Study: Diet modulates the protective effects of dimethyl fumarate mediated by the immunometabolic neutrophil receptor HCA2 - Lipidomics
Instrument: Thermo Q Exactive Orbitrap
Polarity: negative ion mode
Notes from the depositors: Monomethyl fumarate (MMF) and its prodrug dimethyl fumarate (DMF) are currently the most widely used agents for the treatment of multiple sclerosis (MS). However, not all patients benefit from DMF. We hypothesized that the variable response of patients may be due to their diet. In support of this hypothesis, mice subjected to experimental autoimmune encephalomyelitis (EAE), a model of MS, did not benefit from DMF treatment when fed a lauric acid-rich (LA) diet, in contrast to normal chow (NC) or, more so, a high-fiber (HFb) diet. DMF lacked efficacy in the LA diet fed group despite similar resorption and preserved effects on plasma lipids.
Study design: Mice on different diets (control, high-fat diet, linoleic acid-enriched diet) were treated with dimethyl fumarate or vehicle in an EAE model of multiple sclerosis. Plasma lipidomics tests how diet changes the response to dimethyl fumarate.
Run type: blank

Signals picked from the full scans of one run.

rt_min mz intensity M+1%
22.01 796.848 1.3e5 -
22.01 864.836 1.3e5 -
22.01 741.864 1.1e5 -
22.01 673.877 1.1e5 -
22.01 660.873 1.1e5 -
22.01 716.843 1.0e5 -
22.01 537.901 1.0e5 -
22.01 784.830 9.8e4 -
22.01 809.852 9.6e4 -
22.01 837.077 8.5e4 -
22.03 918.808 1.5e5 -
22.03 932.824 9.9e4 25
22.03 1000.811 9.5e4 -
22.03 1054.781 8.5e4 -
24.32 793.868 1.0e5 -
24.69 986.794 1.2e5 -
24.94 861.855 8.4e4 -
35.78 676.397 2.6e5 -
35.78 714.457 1.8e5 47
35.78 658.394 1.8e5 38
35.78 648.366 1.6e5 -
35.78 571.850 1.6e5 16
35.78 352.854 1.4e5 -
35.78 742.489 1.4e5 48
35.78 732.460 1.3e5 55
35.78 687.429 1.2e5 -
35.78 557.834 1.2e5 -
35.78 438.098 1.1e5 -
35.78 678.394 9.9e4 40
35.78 700.478 8.9e4 56
35.80 585.866 9.3e4 20
36.34 686.426 2.7e5 -
36.34 704.428 1.9e5 47
36.34 366.869 1.3e5 -
36.34 770.520 1.2e5 -
36.34 677.400 1.1e5 -
36.34 760.491 9.6e4 53
36.34 434.857 8.3e4 -
36.37 420.841 1.0e5 -
36.69 1024.857 1.0e5 -
36.69 1540.724 1.0e5 -
36.69 697.887 8.9e4 -
36.76 588.898 2.4e6 9
36.76 724.873 2.0e6 10
36.76 656.886 2.0e6 12
36.76 520.910 1.9e6 8
36.76 792.860 1.6e6 14
36.76 860.848 1.1e6 16
36.76 928.836 9.8e5 18
36.76 996.823 8.9e5 19
36.76 602.913 8.1e5 10
36.76 738.889 7.8e5 14
36.76 1064.810 7.5e5 17
36.76 806.876 7.2e5 15
36.76 670.901 6.9e5 18
36.76 452.923 6.0e5 -
36.76 874.864 5.7e5 16
36.76 534.926 5.4e5 15
36.76 1132.797 4.9e5 -
36.76 942.852 4.8e5 13
36.76 1010.839 4.8e5 20
36.76 1078.826 3.9e5 23
36.76 1146.815 3.5e5 20
36.76 1200.785 3.4e5 35
36.76 826.854 3.2e5 -
36.76 1268.771 3.1e5 45
36.76 1139.805 3.1e5 -
36.76 935.844 2.9e5 -
36.76 1003.831 2.8e5 -
36.76 1071.818 2.8e5 -
36.76 962.829 2.8e5 -
36.76 1282.788 2.8e5 -
36.76 1214.802 2.7e5 -
36.76 1030.817 2.7e5 -
36.76 758.866 2.7e5 -
36.76 969.837 2.6e5 -
36.76 799.868 2.4e5 -
36.76 1336.759 2.4e5 48
36.76 1173.799 2.2e5 -
36.76 1350.776 2.2e5 62
36.76 833.862 2.2e5 -
36.76 1105.812 2.1e5 44
36.76 867.856 2.0e5 -
36.76 466.938 2.0e5 -
36.76 1207.793 1.9e5 28
36.76 1404.747 1.9e5 51
36.76 1241.786 1.9e5 37
36.76 1037.826 1.8e5 -
36.76 384.935 1.8e5 -
36.76 901.850 1.8e5 -
36.76 1275.784 1.7e5 -
36.76 316.947 1.7e5 -
36.76 894.841 1.7e5 -
36.76 1486.747 1.6e5 -
36.76 1309.773 1.6e5 52
36.76 690.879 1.5e5 -
36.76 765.874 1.5e5 -
36.76 1411.755 1.4e5 -
36.76 1044.832 1.4e5 -
36.76 956.869 1.4e5 -
36.76 1112.820 1.4e5 -
36.76 1418.765 1.4e5 -
36.76 1384.764 1.4e5 -
36.76 1180.808 1.3e5 -
36.76 820.893 1.3e5 -
36.76 684.917 1.3e5 -
36.76 1472.732 1.3e5 50
36.76 731.881 1.3e5 -
36.76 616.929 1.3e5 -
36.76 888.882 1.2e5 -
36.76 752.905 1.1e5 -
36.76 1452.759 1.1e5 -
36.76 1554.736 1.1e5 41
36.76 1038.812 1.1e5 -
36.76 908.860 1.0e5 -
36.76 1038.323 9.9e4 -
36.76 772.883 9.0e4 -
36.76 1167.290 8.7e4 -
36.76 532.020 8.5e4 -
36.76 976.847 8.5e4 -
36.79 560.903 8.7e4 -
36.79 492.915 8.2e4 -
36.79 1170.775 8.2e4 -
36.82 694.863 2.8e5 -
36.82 762.850 2.7e5 -
36.82 830.838 2.7e5 -
36.82 898.826 2.5e5 -
36.82 626.875 2.3e5 -
36.82 558.887 1.8e5 -
36.82 966.813 1.4e5 -
36.82 1034.801 9.0e4 -
36.84 630.886 1.0e5 -
36.84 698.873 9.5e4 -
36.84 834.850 9.5e4 -
36.84 766.861 8.6e4 -
36.88 500.786 1.1e5 -
36.95 469.782 1.8e5 12
36.95 483.798 1.8e5 14
37.24 469.783 1.4e5 -
37.24 483.799 1.2e5 -
